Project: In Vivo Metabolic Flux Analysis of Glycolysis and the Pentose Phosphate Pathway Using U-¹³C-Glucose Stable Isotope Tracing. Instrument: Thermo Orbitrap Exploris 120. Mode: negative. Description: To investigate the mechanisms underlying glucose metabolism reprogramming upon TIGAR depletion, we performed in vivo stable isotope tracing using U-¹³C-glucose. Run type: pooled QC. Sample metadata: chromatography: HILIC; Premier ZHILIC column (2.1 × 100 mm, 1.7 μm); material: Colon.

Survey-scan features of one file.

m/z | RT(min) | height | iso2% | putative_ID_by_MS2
564.3439 | 0.32 | 1.3e6 | - |
773.5870 | 0.32 | 1.0e6 | - |
915.5979 | 0.32 | 5.8e5 | - |
661.4386 | 0.33 | 1.8e6 | - |
407.2951 | 0.33 | 6.4e5 | - |
655.4210 | 0.33 | 6.4e5 | - |
947.5033 | 0.33 | 5.7e5 | - |
580.3391 | 0.33 | 4.6e5 | - |
585.3282 | 0.33 | 4.1e5 | - |
408.2987 | 0.33 | 3.2e5 | - |
635.4780 | 0.33 | 2.9e5 | - |
965.4259 | 0.34 | 4.9e6 | - |
489.2767 | 0.34 | 3.5e6 | - |
917.4269 | 0.34 | 1.9e6 | - |
443.2467 | 0.34 | 1.4e6 | - |
429.1945 | 0.34 | 1.3e6 | - |
457.2256 | 0.34 | 1.3e6 | - |
447.0639 | 0.34 | 5.7e5 | - |
439.2844 | 0.34 | 5.5e5 | - |
470.2569 | 0.34 | 3.8e5 | - |
445.3679 | 0.34 | 3.8e5 | - |
485.2820 | 0.34 | 1.4e8 | 5 |
473.2820 | 0.34 | 9.1e7 | 6 | C28H42O4P-
865.5009 | 0.34 | 6.9e7 | - |
465.3039 | 0.34 | 1.3e7 | - |
860.5333 | 0.34 | 9.9e6 | 15 |
848.5337 | 0.34 | 4.7e6 | - |
463.2883 | 0.34 | 2.1e6 | - |
723.5928 | 0.34 | 1.3e6 | - |
534.2621 | 0.34 | 6.3e5 | - |
817.5013 | 0.35 | 2.8e7 | - | PG 40:8, C46H75O10P [M-H]-
841.5010 | 0.35 | 2.0e7 | - | PG 42:10, C48H75O10P [M-H]-
819.5153 | 0.35 | 1.9e7 | 28 |
843.5153 | 0.35 | 1.5e7 | - |
793.5012 | 0.35 | 8.2e6 | - | PG 38:6, C44H75O10P [M-H]-
845.5290 | 0.35 | 6.4e6 | 16 |
795.5160 | 0.35 | 5.4e6 | - |
815.4857 | 0.35 | 2.9e6 | - |
791.4861 | 0.35 | 2.5e6 | - |
864.5747 | 0.36 | 6.9e6 | - |
866.5869 | 0.36 | 6.8e6 | - |
769.5013 | 0.36 | 5.9e6 | - |
868.6037 | 0.36 | 5.0e6 | 23 |
771.5164 | 0.36 | 4.4e6 | - |
797.5305 | 0.36 | 2.0e6 | - |
824.5816 | 0.36 | 1.9e6 | - |
656.5004 | 0.36 | 1.8e6 | - |
839.4858 | 0.36 | 1.8e6 | - |
890.5892 | 0.36 | 1.8e6 | - |
892.6048 | 0.36 | 1.6e6 | - |
706.5154 | 0.36 | 1.5e6 | - |
678.4840 | 0.36 | 1.4e6 | - |
767.4856 | 0.36 | 1.3e6 | - |
680.5000 | 0.36 | 1.3e6 | - |
872.5497 | 0.36 | 1.1e6 | - |
658.5138 | 0.36 | 1.1e6 | - |
852.6103 | 0.36 | 1.0e6 | - |
888.5745 | 0.36 | 9.7e5 | - |
481.2986 | 0.36 | 9.3e5 | - |
826.5952 | 0.36 | 8.9e5 | - |
709.4803 | 0.36 | 7.1e5 | - |
685.4808 | 0.36 | 5.0e5 | - |
703.4868 | 0.36 | 4.9e5 | - |
475.2629 | 0.36 | 4.7e5 | - |
840.5746 | 0.36 | 1.9e7 | - |
472.3459 | 0.36 | 4.1e5 | - |
606.8991 | 0.36 | 4.1e5 | - |
747.5170 | 0.37 | 1.2e7 | 23 |
773.5318 | 0.37 | 3.0e6 | 22 |
745.5016 | 0.37 | 3.0e6 | - |
850.5941 | 0.37 | 8.6e5 | - |
654.4846 | 0.37 | 8.1e5 | - |
446.3306 | 0.37 | 7.6e5 | - |
742.5379 | 0.37 | 7.2e5 | - |
743.4858 | 0.37 | 6.0e5 | - |
849.5785 | 0.37 | 5.4e5 | - |
846.6148 | 0.37 | 4.9e5 | - |
567.2831 | 0.37 | 4.2e5 | - |
537.4877 | 0.37 | 3.1e5 | - |
842.5883 | 0.37 | 9.6e6 | - |
746.5111 | 0.37 | 5.5e6 | - |
722.5120 | 0.37 | 4.4e6 | 17 | C41H74NO7P [M-H]-
838.5588 | 0.37 | 3.2e6 | - | C44H82NNaO10P-
772.5244 | 0.37 | 3.1e6 | - |
764.5178 | 0.37 | 2.2e6 | - |
762.5026 | 0.37 | 2.2e6 | - |
766.5378 | 0.37 | 1.6e6 | - |
738.5063 | 0.37 | 1.4e6 | - |
823.5599 | 0.37 | 1.4e6 | - |
750.5413 | 0.37 | 1.3e6 | - |
825.5807 | 0.37 | 1.2e6 | - |
799.5596 | 0.37 | 8.7e5 | - |
740.5220 | 0.37 | 7.6e5 | - |
826.5559 | 0.37 | 6.7e5 | - |
786.5065 | 0.37 | 5.5e5 | - |
669.4324 | 0.37 | 4.9e5 | - |
416.2835 | 0.37 | 2.9e5 | - |
816.5747 | 0.38 | 1.1e7 | - | PC 34:2, C42H80NO8P [M+CH3COO]-
814.5594 | 0.38 | 3.9e6 | - | PC 34:3, C42H78NO8P [M+CH3COO]-
790.5614 | 0.38 | 2.7e6 | 24 |
1038.8075 | 0.38 | 1.7e6 | - |
736.5223 | 0.38 | 1.2e6 | - |
434.2364 | 0.38 | 1.0e6 | - |
433.2721 | 0.38 | 9.8e5 | - |
1012.7928 | 0.38 | 8.0e5 | - |
607.4701 | 0.38 | 6.9e5 | - |
828.5700 | 0.38 | 6.0e5 | - |
744.4921 | 0.38 | 5.4e5 | - |
631.4686 | 0.38 | 5.4e5 | - |
462.3255 | 0.38 | 4.6e5 | - |
714.5063 | 0.38 | 3.9e5 | - |
534.2832 | 0.38 | 3.5e5 | - |
463.3187 | 0.38 | 3.1e5 | - |
585.4850 | 0.38 | 3.0e5 | - |
760.4888 | 0.38 | 3.0e5 | - |
407.2564 | 0.39 | 4.9e6 | - | C20H40O6P-
435.2876 | 0.39 | 3.1e6 | - |
1036.7934 | 0.39 | 1.8e6 | - |
845.6080 | 0.39 | 1.3e6 | - |
451.2827 | 0.39 | 1.1e6 | - |
519.3198 | 0.39 | 9.6e5 | - |
390.2680 | 0.39 | 8.9e5 | - |
557.4567 | 0.39 | 8.4e5 | - |
1034.7771 | 0.39 | 7.5e5 | - |
559.4721 | 0.39 | 7.4e5 | - |
720.4967 | 0.39 | 7.3e5 | - |
736.4827 | 0.39 | 4.6e5 | - |
605.4551 | 0.39 | 4.5e5 | - |
412.2526 | 0.39 | 4.5e5 | - |
665.4021 | 0.39 | 4.2e5 | - |
465.3352 | 0.39 | 4.1e5 | - |
491.2889 | 0.39 | 4.1e5 | - |
1014.8036 | 0.39 | 3.8e5 | - |
501.3088 | 0.39 | 3.3e5 | - |
609.4850 | 0.39 | 3.1e5 | - |
437.3037 | 0.40 | 1.6e6 | - |
410.2369 | 0.40 | 1.4e6 | - |
1010.7774 | 0.40 | 6.7e5 | - |
517.3042 | 0.40 | 6.1e5 | - |
583.4702 | 0.40 | 4.9e5 | - |
447.2511 | 0.40 | 4.8e5 | - |
629.4541 | 0.40 | 4.1e5 | - |
423.2513 | 0.40 | 1.2e6 | - | C20H40O7P-
581.4545 | 0.40 | 4.7e5 | - |
483.3104 | 0.40 | 3.7e5 | - |
409.2722 | 0.41 | 3.2e6 | - |
708.4448 | 0.41 | 6.0e5 | - |
449.2672 | 0.41 | 6.0e5 | - |
508.3041 | 0.42 | 7.5e5 | - |
490.2936 | 0.42 | 3.1e5 | - |
761.5802 | 0.43 | 1.7e6 | 13 |
759.5651 | 0.43 | 5.2e5 | - |
630.3406 | 0.43 | 9.6e5 | 30 |
608.3563 | 0.43 | 3.8e5 | - |
596.3577 | 0.43 | 3.5e5 | - |
552.2727 | 0.44 | 2.6e6 | - |
453.3006 | 0.44 | 2.4e6 | - |
788.5443 | 0.44 | 1.3e6 | - | PC 32:2, C40H76NO8P [M+CH3COO]-
556.3037 | 0.44 | 8.7e5 | - |
882.5239 | 0.44 | 7.6e5 | - |
464.2784 | 0.44 | 4.4e5 | - |
828.6133 | 0.44 | 4.4e5 | - |
832.5105 | 0.44 | 3.8e5 | - |
834.5268 | 0.45 | 4.2e6 | - |
810.5276 | 0.45 | 2.6e6 | - |
506.2886 | 0.45 | 2.4e6 | - | C24H45NO8P-
836.5390 | 0.45 | 1.3e6 | - |
585.3520 | 0.45 | 8.3e5 | - |
778.5954 | 0.45 | 5.6e5 | - |
909.5481 | 0.45 | 4.5e5 | - |
532.3016 | 0.45 | 3.3e5 | - |
883.5324 | 0.46 | 3.2e6 | - | PI 38:5, C47H81O13P [M-H]-
802.5976 | 0.46 | 7.3e5 | - |
804.6121 | 0.46 | 7.2e5 | - |
630.3765 | 0.46 | 4.2e5 | - |
433.3320 | 0.46 | 4.0e5 | - |
634.4073 | 0.46 | 3.7e5 | - |
528.2726 | 0.46 | 7.1e6 | 8 |
455.3163 | 0.46 | 4.8e6 | - | C29H43O4-
608.3927 | 0.46 | 2.2e6 | 27 | C30H59NO9P-
812.5431 | 0.46 | 1.4e6 | - |
553.2765 | 0.46 | 8.5e5 | - |
596.3924 | 0.46 | 6.2e5 | - |
800.5797 | 0.46 | 4.0e5 | - |
582.3770 | 0.47 | 5.4e7 | 7 | C28H57NO9P-
508.3404 | 0.47 | 9.3e6 | - |
885.5482 | 0.47 | 8.4e6 | 24 |
555.2727 | 0.47 | 4.7e6 | - |
857.5170 | 0.47 | 4.4e6 | - |
602.3460 | 0.47 | 2.5e6 | - | C28H54NNaO9P-
835.5315 | 0.47 | 2.2e6 | - |
786.5291 | 0.47 | 1.1e6 | - |
861.5453 | 0.47 | 1.1e6 | - |
881.5169 | 0.47 | 9.7e5 | - |
538.3531 | 0.47 | 9.0e5 | - |
485.3266 | 0.47 | 8.6e5 | - |
480.2732 | 0.47 | 7.7e5 | - |
510.2911 | 0.47 | 7.2e5 | - |
469.2954 | 0.47 | 6.9e5 | - |
504.2721 | 0.47 | 6.9e5 | - |
636.4235 | 0.47 | 6.7e5 | - |
626.3457 | 0.47 | 6.6e5 | - |
776.5807 | 0.47 | 5.6e5 | - |
638.4387 | 0.47 | 5.2e5 | - |
798.5653 | 0.47 | 3.0e5 | - |
586.3549 | 0.47 | 2.9e5 | - |
511.3038 | 0.48 | 1.8e6 | - | LPG 18:0, C24H49O9P [M-H]-
437.2671 | 0.48 | 3.5e5 | - |
568.3614 | 0.49 | 2.9e6 | - |
565.3618 | 0.49 | 2.8e6 | - |
833.5172 | 0.49 | 1.8e6 | - |
604.3613 | 0.49 | 1.3e6 | - |
563.3464 | 0.49 | 1.1e6 | - |
533.2878 | 0.49 | 9.6e5 | - |
557.2872 | 0.49 | 7.6e5 | - |
855.5013 | 0.49 | 6.9e5 | - |
497.2878 | 0.49 | 5.5e5 | - |
559.3025 | 0.49 | 5.4e5 | - |
561.3304 | 0.49 | 4.8e5 | - |
579.3494 | 0.49 | 3.0e6 | - |
509.3436 | 0.49 | 2.6e6 | - |
859.5309 | 0.49 | 2.4e6 | - |
509.2879 | 0.49 | 2.3e6 | - |
473.3274 | 0.49 | 8.7e5 | - |
409.2358 | 0.49 | 8.1e5 | - |
457.3319 | 0.49 | 7.6e5 | - |
554.3907 | 0.49 | 6.2e5 | - |
558.3265 | 0.49 | 4.3e5 | - |
808.5118 | 0.49 | 4.0e5 | - |
637.4270 | 0.49 | 2.9e5 | - |
580.3614 | 0.50 | 2.1e7 | - | C28H55NO9P-
506.3247 | 0.50 | 5.0e6 | - |
606.3772 | 0.50 | 1.6e6 | - |
531.2720 | 0.50 | 1.3e6 | - |
450.2983 | 0.50 | 5.8e5 | - |
492.3451 | 0.50 | 4.8e5 | - |
501.3213 | 0.50 | 4.8e5 | - |
1032.6604 | 0.50 | 4.1e5 | - |
490.3289 | 0.50 | 4.0e5 | - |
414.2133 | 0.50 | 3.9e5 | - |
831.5014 | 0.50 | 3.7e5 | - |
537.3306 | 0.51 | 6.8e6 | 4 |
507.2723 | 0.51 | 2.7e6 | - |
1049.6775 | 0.51 | 2.4e6 | - |
494.3249 | 0.51 | 9.7e5 | - |
534.3561 | 0.51 | 5.9e5 | - |
594.3765 | 0.51 | 3.9e5 | - |
495.2725 | 0.51 | 3.8e5 | - |
566.3439 | 0.51 | 3.3e5 | - |
556.3247 | 0.51 | 3.1e5 | - |
784.5114 | 0.51 | 3.0e5 | - |
566.3847 | 0.52 | 6.1e5 | - |
636.3484 | 0.52 | 5.3e5 | - |
555.3783 | 0.52 | 3.0e5 | - |
554.3458 | 0.52 | 1.3e8 | 6 | C26H53NO9P-
483.2724 | 0.52 | 1.6e7 | - | LPG 16:0, C22H45O9P [M-H]-
540.3669 | 0.52 | 1.0e6 | - |
959.6471 | 0.52 | 7.4e5 | - |
532.3400 | 0.52 | 7.2e5 | - |
481.2565 | 0.52 | 5.4e5 | - |
480.3091 | 0.53 | 7.3e7 | 5 |
436.2829 | 0.53 | 2.4e7 | 2 | C21H43NO6P-
462.2986 | 0.53 | 1.4e7 | - | C23H46NO6P [M-H]-
578.3459 | 0.53 | 8.4e6 | - |
500.2778 | 0.53 | 6.4e6 | - |
464.3146 | 0.53 | 6.0e6 | - | C23H47NO6P-
552.3303 | 0.53 | 5.1e6 | - |
975.6398 | 0.53 | 4.5e6 | 15 |
540.3301 | 0.53 | 3.6e6 | - |
526.3148 | 0.53 | 3.3e6 | 30 |
973.6249 | 0.53 | 3.2e6 | - |
504.3090 | 0.53 | 2.9e6 | - |
524.2775 | 0.53 | 2.6e6 | - | LPE 22:6, C27H44NO7P [M-H]-
460.2828 | 0.53 | 2.1e6 | - |
931.6168 | 0.53 | 1.7e6 | - |
502.2938 | 0.53 | 1.3e6 | - |
1001.6557 | 0.53 | 1.2e6 | - |
957.6315 | 0.53 | 9.7e5 | - |
999.6400 | 0.53 | 6.9e5 | - |
971.6080 | 0.53 | 6.6e5 | - |
598.3731 | 0.53 | 6.5e5 | - |
961.6253 | 0.53 | 5.6e5 | - |
488.3127 | 0.53 | 5.2e5 | - |
580.2338 | 0.53 | 4.9e5 | - |
536.2080 | 0.53 | 4.9e5 | - |
995.6089 | 0.53 | 4.8e5 | - |
492.3089 | 0.53 | 4.4e5 | - |
530.3244 | 0.53 | 4.0e5 | - |
997.6233 | 0.53 | 3.7e5 | - |
1047.6615 | 0.53 | 3.6e5 | - |
478.2934 | 0.54 | 4.0e7 | - |
452.2778 | 0.54 | 3.2e7 | 4 |
476.2778 | 0.54 | 5.9e6 | - | LPE 18:2, C23H44NO7P [M-H]-
471.3110 | 0.54 | 4.1e6 | - | C29H43O5-
947.6094 | 0.54 | 2.5e6 | 9 |
466.2935 | 0.54 | 2.2e6 | - |
438.2999 | 0.54 | 1.9e6 | - |
466.3290 | 0.54 | 8.6e5 | - |
487.3061 | 0.54 | 8.2e5 | - |
570.3407 | 0.54 | 8.1e5 | - |
917.5966 | 0.54 | 6.2e5 | - |
884.5998 | 0.54 | 4.9e5 | - |
915.5852 | 0.54 | 4.3e5 | - |
390.2727 | 0.54 | 4.2e5 | - |
434.2671 | 0.54 | 3.6e5 | - |
391.2850 | 0.55 | 3.8e7 | 4 |
886.6164 | 0.55 | 3.7e6 | 18 |
450.2622 | 0.55 | 3.4e6 | - | LPE 16:1, C21H42NO7P [M-H]-
489.3211 | 0.55 | 8.6e5 | - |
914.6476 | 0.55 | 8.0e5 | - |
496.3037 | 0.55 | 6.1e5 | - |
524.2990 | 0.55 | 7.8e6 | - | LPS 18:0, C24H48NO9P [M-H]-
405.2642 | 0.55 | 1.6e6 | - | C24H37O5-
783.5771 | 0.55 | 1.2e6 | - | C48H79O8-
424.2468 | 0.55 | 3.7e5 | - |
576.3302 | 0.55 | 3.1e5 | - |
913.6362 | 0.55 | 2.9e5 | - |
1019.6289 | 0.56 | 3.2e5 | - |
435.2518 | 0.57 | 3.1e5 | - |
504.2630 | 0.58 | 3.3e5 | - |
530.3022 | 0.62 | 5.3e5 | - |
557.3204 | 0.63 | 1.3e6 | - |
692.3157 | 0.71 | 2.9e5 | - |
606.3517 | 0.81 | 1.2e6 | 11 |
634.3832 | 0.81 | 3.9e5 | 14 |
546.2812 | 0.91 | 4.3e5 | - | C24H46NNaO9P-
522.2834 | 0.92 | 4.6e5 | - | C24H45NO9P-
562.2548 | 0.94 | 3.2e5 | - |
599.3196 | 1.01 | 1.6e6 | 7 | LPI 18:0, C27H53O12P [M-H]-
619.2883 | 1.01 | 1.1e6 | - | LPI 20:4, C29H49O12P [M-H]-
595.2885 | 1.01 | 4.6e5 | - | LPI 18:2, C27H49O12P [M-H]-
621.3036 | 1.01 | 4.5e5 | - |
597.3042 | 1.01 | 5.6e5 | - | LPI 18:1, C27H51O12P [M-H]-
571.2884 | 1.02 | 7.0e5 | - | LPI 16:0, C25H49O12P [M-H]-
674.3764 | 1.12 | 1.6e6 | 10 |
541.1718 | 1.12 | 1.1e6 | 5 |
533.1859 | 1.12 | 3.7e5 | 4 |
540.1753 | 1.12 | 2.9e5 | - |
489.2834 | 1.13 | 3.6e5 | 7 |
407.2799 | 1.16 | 5.3e6 | 4 |
525.0875 | 1.28 | 1.1e6 | 9 |
509.1138 | 1.28 | 7.8e5 | 5 |
487.1316 | 1.28 | 5.9e5 | 5 |
531.0817 | 1.28 | 5.4e5 | 18 |
547.0555 | 1.28 | 4.8e5 | 22 |
791.1385 | 1.28 | 3.2e5 | 15 |
417.0565 | 1.30 | 4.0e5 | 9 |
401.0828 | 1.31 | 5.2e5 | - |
546.9895 | 1.71 | 3.5e5 | 58 |
419.9383 | 1.71 | 3.4e5 | - |
445.9593 | 1.71 | 3.3e5 | 49 |
409.0850 | 1.81 | 3.6e5 | 14 |
617.1444 | 1.82 | 4.3e5 | 21 |
557.1364 | 1.83 | 2.4e6 | 4 |
573.1099 | 1.83 | 2.1e6 | 10 |
535.1541 | 1.83 | 1.8e6 | 5 |
825.2075 | 1.83 | 8.7e5 | 19 |
841.1854 | 1.83 | 5.8e5 | 18 |
863.1716 | 1.83 | 5.4e5 | 20 |
645.1393 | 1.83 | 5.2e5 | 19 |
847.1977 | 1.83 | 3.8e5 | 9 |
803.2344 | 1.83 | 3.7e5 | 11 |
592.0722 | 1.83 | 3.3e5 | 11 |
402.1172 | 3.37 | 7.7e5 | 33 |
532.9243 | 3.46 | 4.1e5 | - |
450.9213 | 3.49 | 1.8e7 | 28 |
646.8751 | 3.49 | 1.6e7 | 47 |
548.8982 | 3.49 | 1.4e7 | 37 |
744.8520 | 3.49 | 1.1e7 | 54 |
842.8284 | 3.49 | 7.7e6 | 62 |
940.8051 | 3.49 | 5.1e6 | 62 |
1038.7823 | 3.49 | 2.5e6 | 80 |
650.8719 | 3.49 | 1.6e6 | 13 |
846.8258 | 3.49 | 1.5e6 | 17 |
1042.7801 | 3.49 | 7.5e5 | 18 |
454.9173 | 3.49 | 7.1e5 | - |
1041.7838 | 3.49 | 5.6e5 | - |
748.8488 | 3.50 | 1.6e6 | 13 |
944.8025 | 3.50 | 9.4e5 | 22 |
552.8949 | 3.50 | 8.8e5 | - |
688.8084 | 3.50 | 5.6e5 | 28 |
588.8333 | 3.50 | 5.6e5 | 50 |
882.7638 | 3.50 | 1.1e6 | 77 |
980.7405 | 3.51 | 1.1e6 | 66 |
686.8102 | 3.51 | 1.1e6 | - |
786.7855 | 3.52 | 6.1e5 | - |
630.9013 | 3.52 | 4.8e5 | - |
826.8547 | 3.52 | 2.9e5 | 46 |
784.7869 | 3.53 | 1.0e6 | - |
434.9474 | 3.54 | 5.1e5 | - |
728.8780 | 3.54 | 3.5e5 | 51 |
419.0634 | 3.57 | 9.7e5 | 4 |
612.9184 | 3.80 | 3.3e5 | 45 |
574.9627 | 3.80 | 5.0e5 | 38 |
824.9914 | 3.80 | 4.1e5 | 49 |
596.9447 | 3.80 | 4.0e5 | 36 |
558.9893 | 3.80 | 3.2e5 | 25 |
809.0177 | 3.80 | 3.0e5 | - |
787.0355 | 3.81 | 8.7e5 | 39 |
912.0499 | 3.81 | 7.1e5 | 44 |
